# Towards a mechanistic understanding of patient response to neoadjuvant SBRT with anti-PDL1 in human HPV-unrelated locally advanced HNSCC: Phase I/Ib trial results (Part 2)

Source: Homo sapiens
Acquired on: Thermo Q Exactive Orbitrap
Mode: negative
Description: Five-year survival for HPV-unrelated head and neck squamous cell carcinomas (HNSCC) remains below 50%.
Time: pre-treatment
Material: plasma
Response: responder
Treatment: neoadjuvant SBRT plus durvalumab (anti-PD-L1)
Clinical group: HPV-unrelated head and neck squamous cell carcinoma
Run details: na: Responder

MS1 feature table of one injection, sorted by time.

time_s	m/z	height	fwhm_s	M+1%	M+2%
217	201.089	5.9e4	42	-	-
217	509.361	5.1e4	13	-	-
217	197.082	5.1e4	7	-	-
217	216.088	5.0e4	27	-	-
217	106.027	4.9e4	7	-	-
217	240.100	4.8e4	16	-	-
217	117.044	4.4e4	41	-	-
217	193.039	4.4e4	55	-	-
217	279.111	4.3e4	22	-	-
217	249.053	3.9e4	50	-	-
217	251.105	3.8e4	43	-	-
217	151.061	3.7e4	37	-	-
217	268.095	3.7e4	12	-	-
217	277.095	3.6e4	29	-	-
217	228.063	3.6e4	6	-	-
217	278.116	3.5e4	20	-	-
217	255.063	3.5e4	43	-	-
217	534.408	3.4e4	19	-	-
217	209.046	3.3e4	50	-	-
217	174.053	3.2e4	56	-	-
217	279.075	3.2e4	15	-	-
217	217.047	3.1e4	3	-	-
217	173.029	3.1e4	11	-	-
217	291.075	3.0e4	3	-	-
217	236.057	2.9e4	8	-	-
217	241.120	2.9e4	4	-	-
217	224.045	2.9e4	4	-	-
217	228.100	2.9e4	3	-	-
217	152.009	2.8e4	7	-	-
217	180.018	2.8e4	9	-	-
217	268.059	2.8e4	6	-	-
217	240.052	2.7e4	3	-	-
217	231.042	2.7e4	12	-	-
217	170.058	2.6e4	6	-	-
217	251.080	2.6e4	5	-	-
217	173.070	2.6e4	5	-	-
217	248.032	2.5e4	3	-	-
217	262.048	2.5e4	1	-	-
217	255.100	2.5e4	2	-	-
217	125.054	2.4e4	4	-	-
217	226.060	3.8e4	5	-	-
217	256.059	3.4e4	5	-	-
217	137.009	3.2e4	8	-	-
217	96.031	3.0e4	8	-	-
217	131.023	2.8e4	3	-	-
217	200.045	2.6e4	3	-	-
217	91.005	3.0e4	8	-	-
218	235.061	3.1e4	4	-	-
218	221.046	2.8e4	5	-	-
218	122.022	2.8e4	6	-	-
218	203.068	2.5e4	3	-	-
219	110.023	2.6e4	4	-	-
219	92.013	3.5e4	53	-	-
219	181.015	2.7e4	6	-	-
220	148.062	9.4e4	40	-	-
220	613.559	7.2e4	3	-	-
220	133.059	5.6e4	50	-	-
220	157.027	3.5e4	9	-	-
220	276.100	3.3e4	26	-	-
220	122.054	2.9e4	7	-	-
220	291.111	2.4e4	7	-	-
220	379.252	1.6e5	3	-	-
220	165.077	4.7e4	28	-	-
220	129.045	3.6e4	52	-	-
220	211.049	3.5e4	20	-	-
220	218.068	3.4e4	6	-	-
220	148.070	3.3e4	6	-	-
220	124.998	2.8e4	8	-	-
220	262.048	2.6e4	5	-	-
220	265.096	2.3e4	6	-	-
220	173.070	2.2e4	3	-	-
221	277.095	2.8e4	5	-	-
221	197.070	2.7e4	4	-	-
221	195.054	4.3e4	12	-	-
221	143.043	2.5e4	4	-	-
221	199.044	2.3e4	3	-	-
221	174.005	2.3e4	6	-	-
221	136.998	2.2e4	4	-	-
221	127.016	3.3e4	5	-	-
221	84.020	2.2e4	7	-	-
221	209.046	2.1e4	3	-	-
222	199.081	2.9e4	3	-	-
222	305.127	2.3e4	5	-	-
222	150.049	1.9e4	2	-	-
222	157.027	3.0e4	3	-	-
222	255.100	2.7e4	2	-	-
222	278.079	2.4e4	3	-	-
223	170.071	2.2e4	5	-	-
224	172.070	3.3e4	2	-	-
225	792.532	2.6e4	3	-	-
226	519.390	1.6e5	2	33	-
226	830.592	1.2e5	3	55	-
226	828.574	9.1e4	3	47	-
226	351.203	8.9e4	2	-	-
226	528.286	8.1e4	2	-	-
226	116.034	6.5e4	2	-	-
226	568.362	5.5e4	3	-	-
226	365.218	4.5e4	5	-	-
226	864.575	4.3e4	2	59	-
226	722.513	3.7e4	3	-	-
226	578.302	3.6e4	2	-	-
226	305.197	3.0e4	6	-	-
226	766.539	2.9e4	3	-	-
226	773.582	2.7e4	2	-	-
226	737.537	2.4e4	2	-	-
226	341.109	2.4e4	3	-	-
226	449.294	2.2e4	2	-	-
226	793.535	2.2e4	2	-	-
226	476.278	1.7e5	2	29	-
226	102.955	1.2e5	2	-	-
226	842.590	1.2e5	2	42	-
226	500.278	1.2e5	2	30	-
226	134.046	1.1e5	2	-	-
226	868.607	9.7e4	2	55	-
226	885.549	9.0e4	2	50	27
226	854.591	6.8e4	3	56	-
226	871.690	6.5e4	2	47	-
226	526.315	6.5e4	2	-	-
226	582.378	6.5e4	3	-	-
226	554.347	6.3e4	3	-	-
226	341.999	6.0e4	3	-	-
226	789.613	4.7e4	2	-	-
226	628.362	4.7e4	2	-	-
226	512.299	4.7e4	3	-	-
226	866.592	4.7e4	2	56	-
226	524.278	4.7e4	2	-	-
226	857.675	4.5e4	3	44	-
226	861.550	4.5e4	3	61	-
226	275.054	3.9e4	4	-	-
226	787.598	3.8e4	2	-	-
226	102.018	3.7e4	2	-	-
226	835.533	3.6e4	2	-	-
226	733.550	3.4e4	2	-	-
226	215.032	3.4e4	1	-	-
226	843.658	3.4e4	2	-	-
226	775.597	3.3e4	2	-	-
226	745.550	3.0e4	4	-	-
226	145.031	3.0e4	7	-	-
226	288.998	2.8e4	3	-	-
226	852.575	2.8e4	3	-	-
226	748.529	2.8e4	3	-	-
226	130.956	2.7e4	4	-	-
226	231.937	2.5e4	4	-	-
226	850.560	2.4e4	3	-	-
226	219.087	2.4e4	4	-	-
226	855.659	2.1e4	2	-	-
226	174.886	2.0e4	2	-	-
226	829.643	1.8e4	2	-	-
226	154.964	1.7e4	2	-	-
226	243.123	1.7e4	3	-	-
227	159.938	1.7e5	2	-	-
227	150.066	1.6e5	3	-	-
227	171.067	1.6e5	3	-	-
227	144.922	1.6e5	2	-	-
227	123.901	1.5e5	3	-	-
227	142.974	1.5e5	2	-	-
227	146.071	1.5e5	3	-	-
227	134.071	1.4e5	3	-	-
227	186.078	1.4e5	3	-	-
227	138.066	1.3e5	3	-	-
227	96.055	1.3e5	2	-	-
227	144.055	1.2e5	4	-	-
227	162.077	1.2e5	2	-	-
227	175.062	1.2e5	3	-	-
227	234.975	1.2e5	2	-	-
227	100.003	1.1e5	2	-	-
227	215.104	1.1e5	2	-	-
227	208.934	1.1e5	2	-	-
227	172.062	1.1e5	3	-	-
227	177.077	1.0e5	2	-	-
227	188.093	1.0e5	2	-	-
227	200.093	9.9e4	3	-	-
227	213.089	9.5e4	3	-	-
227	149.082	9.5e4	2	-	-
227	198.078	9.1e4	3	-	-
227	160.910	9.0e4	2	-	-
227	115.002	8.9e4	2	-	-
227	133.039	8.8e4	3	-	-
227	99.924	8.8e4	3	-	-
227	165.077	8.5e4	2	-	-
227	174.078	8.5e4	2	-	-
227	201.088	8.4e4	2	-	-
227	128.958	8.3e4	2	-	-
227	288.778	8.1e4	3	-	-
227	192.911	7.9e4	2	-	-
227	235.973	7.9e4	2	-	-
227	81.044	7.8e4	3	-	-
227	189.077	7.6e4	3	-	-
227	295.807	7.3e4	3	-	-
227	160.062	7.0e4	2	-	-
227	253.809	6.6e4	3	-	-
227	123.066	6.3e4	2	-	-
227	185.082	6.3e4	3	-	-
227	204.088	6.1e4	2	-	-
227	187.009	5.9e4	2	-	-
227	281.248	5.7e4	9	-	-
227	156.944	5.5e4	2	-	-
227	137.082	5.2e4	2	-	-
227	132.867	5.2e4	2	-	-
227	84.008	5.0e4	2	-	-
227	201.077	5.0e4	3	-	-
227	236.971	4.8e4	1	-	-
227	191.093	4.5e4	4	-	-
227	759.566	4.4e4	3	-	-
227	156.056	4.2e4	4	-	-
227	135.970	4.2e4	2	-	-
227	214.109	4.2e4	3	-	-
227	202.109	3.9e4	3	-	-
227	869.675	3.9e4	2	-	-
227	176.093	3.9e4	2	-	-
227	203.092	3.9e4	3	-	-
227	254.116	3.8e4	3	-	-
227	192.088	3.7e4	1	-	-
227	243.100	3.7e4	6	-	-
227	145.061	3.6e4	4	-	-
227	175.098	3.6e4	3	-	-
227	93.044	3.5e4	10	-	-
227	134.864	3.5e4	2	-	-
227	217.084	3.4e4	2	-	-
227	122.071	3.3e4	3	-	-
227	215.092	3.2e4	3	-	-
227	232.975	3.1e4	2	-	-
227	177.967	2.8e4	1	-	-
227	180.077	2.8e4	3	-	-
227	164.082	2.8e4	5	-	-
227	192.077	2.7e4	5	-	-
227	482.254	2.7e4	2	-	-
227	218.104	2.6e4	3	-	-
227	193.072	2.4e4	5	-	-
227	290.776	2.3e4	4	-	-
227	138.018	2.3e4	9	-	-
227	137.071	2.2e4	6	-	-
227	169.086	2.2e4	9	-	-
227	279.233	2.1e4	8	-	-
227	221.081	1.9e4	4	-	-
227	217.002	1.4e5	3	-	-
227	272.883	1.4e5	1	-	-
227	274.879	1.2e5	1	-	-
227	197.901	1.1e5	2	-	-
227	202.987	1.1e5	2	-	-
227	160.934	1.0e5	1	-	-
227	165.018	9.1e4	3	-	-
227	201.025	8.2e4	2	-	-
227	210.930	8.0e4	2	-	-
227	132.899	7.1e4	2	-	-
227	125.899	6.4e4	3	-	-
227	201.112	6.4e4	3	-	-
227	131.070	5.9e4	5	-	-
227	188.971	4.8e4	2	-	-
227	227.201	4.3e4	12	-	-
227	286.912	3.7e4	2	-	-
227	540.332	3.5e4	4	-	-
227	248.973	3.5e4	2	-	-
227	232.924	3.3e4	3	-	-
227	253.217	3.1e4	9	-	-
227	231.123	3.0e4	6	-	-
227	199.097	2.6e4	6	-	-
227	241.120	2.4e4	3	-	-
227	229.108	2.1e4	7	-	-
227	217.108	2.0e4	6	-	-
227	215.009	1.3e5	13	-	-
227	171.102	1.1e5	5	-	-
227	241.144	1.0e5	2	-	-
227	240.160	7.3e4	2	-	-
227	215.128	5.7e4	3	-	-
227	604.363	2.8e4	2	-	-
227	259.155	2.4e4	8	-	-
227	480.310	1.8e4	5	-	-
227	241.217	1.7e4	24	-	-
228	242.176	1.5e5	3	13	-
228	243.160	9.6e4	2	-	-
228	174.953	9.4e4	3	-	-
228	185.117	4.1e4	3	-	-
228	257.176	3.4e4	4	-	-
228	283.191	1.3e5	2	-	-
228	173.117	1.1e5	4	-	-
228	154.946	1.1e5	7	-	-
228	211.921	7.3e4	5	-	-
228	119.060	6.5e4	26	-	-
228	159.102	6.2e4	5	-	-
228	180.940	4.7e4	3	-	-
228	293.176	4.6e4	2	-	-
228	215.165	4.1e4	4	-	-
228	130.086	4.1e4	5	-	-
228	199.133	3.7e4	2	-	-
228	269.176	3.6e4	2	-	-
228	271.192	3.4e4	2	-	-
228	156.000	3.1e4	8	-	-
228	88.039	2.7e4	5	-	-
228	241.074	2.7e4	14	-	-
228	173.957	2.6e4	5	-	-
228	189.112	2.4e4	6	-	-
228	352.997	2.3e4	7	-	-
228	273.171	2.3e4	5	-	-
228	299.802	2.0e4	5	-	-
228	183.102	1.6e4	2	-	-
228	136.990	1.6e4	7	-	-
228	164.071	1.5e4	2	-	-
228	187.133	1.2e5	4	-	-
228	282.207	1.1e5	2	-	-
228	73.028	1.0e5	15	-	-
228	348.997	6.3e4	15	-	-
228	172.997	6.3e4	5	28	-
228	158.892	6.1e4	2	-	-
228	156.996	5.1e4	4	-	-
228	285.207	4.3e4	4	-	-
228	145.086	4.1e4	5	-	-
228	112.936	3.6e4	4	-	-
228	116.070	3.3e4	5	-	-
228	213.149	3.1e4	4	-	-
228	351.997	3.1e4	7	-	-
228	290.903	2.6e4	4	-	-
228	203.128	2.5e4	5	-	-
228	123.968	2.3e4	2	-	-
228	287.186	2.1e4	4	-	-
228	245.139	2.1e4	7	-	-
228	301.202	2.0e4	5	-	-
229	227.165	2.7e4	2	-	-
229	285.989	1.5e5	6	-	-
229	504.308	3.8e4	4	-	-
229	158.126	2.6e4	2	-	-
229	171.047	2.2e4	7	-	-
229	237.915	1.8e4	3	-	-
229	161.889	1.8e4	6	-	-
229	241.181	1.4e4	2	-	-
230	76.968	1.5e5	20	-	-
230	554.301	1.1e5	4	30	28
230	236.916	1.0e5	5	-	-
230	201.149	7.2e4	4	-	-
230	376.226	3.3e4	4	-	-
230	164.888	3.0e4	7	-	-
230	270.812	2.2e4	8	-	-
230	93.000	2.2e4	10	-	-
230	616.297	2.2e4	5	-	-
230	245.175	2.2e4	6	-	-
230	292.900	1.9e4	3	-	-
230	118.941	1.8e4	4	-	-
230	401.291	1.7e4	2	-	-
230	177.948	1.7e4	4	-	-
230	171.138	8.3e4	6	-	-
230	99.970	1.6e4	5	-	-
230	178.944	1.1e5	6	-	-
230	238.911	1.0e5	5	-	-
230	299.099	9.1e4	12	14	-
230	433.236	6.6e4	4	28	-
230	636.261	6.1e4	4	43	-
230	231.160	4.9e4	4	-	-
230	196.885	4.6e4	5	-	-
230	204.903	4.0e4	19	-	-
230	217.144	3.4e4	5	-	-
230	299.044	3.2e4	9	-	-
230	229.180	3.2e4	4	-	-
230	269.212	3.0e4	4	-	-
230	307.958	2.9e4	6	-	-
230	201.904	2.8e4	19	-	-
230	352.856	2.8e4	3	-	-
230	240.076	2.8e4	13	-	-
230	354.852	2.7e4	8	-	-
230	287.222	2.5e4	5	-	-
230	127.075	2.3e4	21	-	-
230	259.191	2.3e4	4	-	-
230	273.207	1.9e4	4	-	-
230	221.066	1.9e4	14	-	-
230	299.958	1.9e4	11	-	-
230	104.006	1.8e4	4	-	-
230	604.326	1.7e4	4	-	-
230	110.071	1.5e4	18	-	-
230	118.997	1.3e4	7	-	-
230	257.212	1.3e4	5	-	-
231	199.896	9.6e4	3	-	-
231	278.870	7.7e4	3	-	-
231	277.874	6.6e4	5	-	-
231	271.228	6.2e4	4	-	-
231	240.907	3.6e4	6	-	-
231	147.029	3.4e4	12	-	-
231	202.902	3.0e4	19	-	-
231	243.196	2.9e4	5	-	-
231	818.554	2.6e4	6	-	-
231	820.568	2.0e4	4	-	-
231	763.560	1.9e4	6	-	-
231	356.847	1.9e4	3	-	-
231	171.946	1.3e4	2	-	-
231	203.056	1.3e4	7	-	-
231	378.241	1.5e5	5	21	-
231	242.872	5.1e4	18	-	-
231	239.871	5.1e4	18	-	-
231	201.892	2.3e4	5	-	-
231	213.185	1.8e4	8	-	-
231	220.887	1.1e4	4	-	-
232	116.932	1.2e5	3	-	-
232	146.023	4.6e4	28	-	-
232	199.170	3.6e4	11	-	-
232	185.154	3.1e4	6	-	-
232	346.056	2.3e4	11	-	-
232	262.819	2.0e4	12	-	-
232	306.857	1.6e4	9	-	-
232	162.019	1.5e4	20	-	-
232	161.008	1.4e4	4	-	-
232	146.045	1.3e4	9	-	-
232	145.013	9.6e3	5	-	-
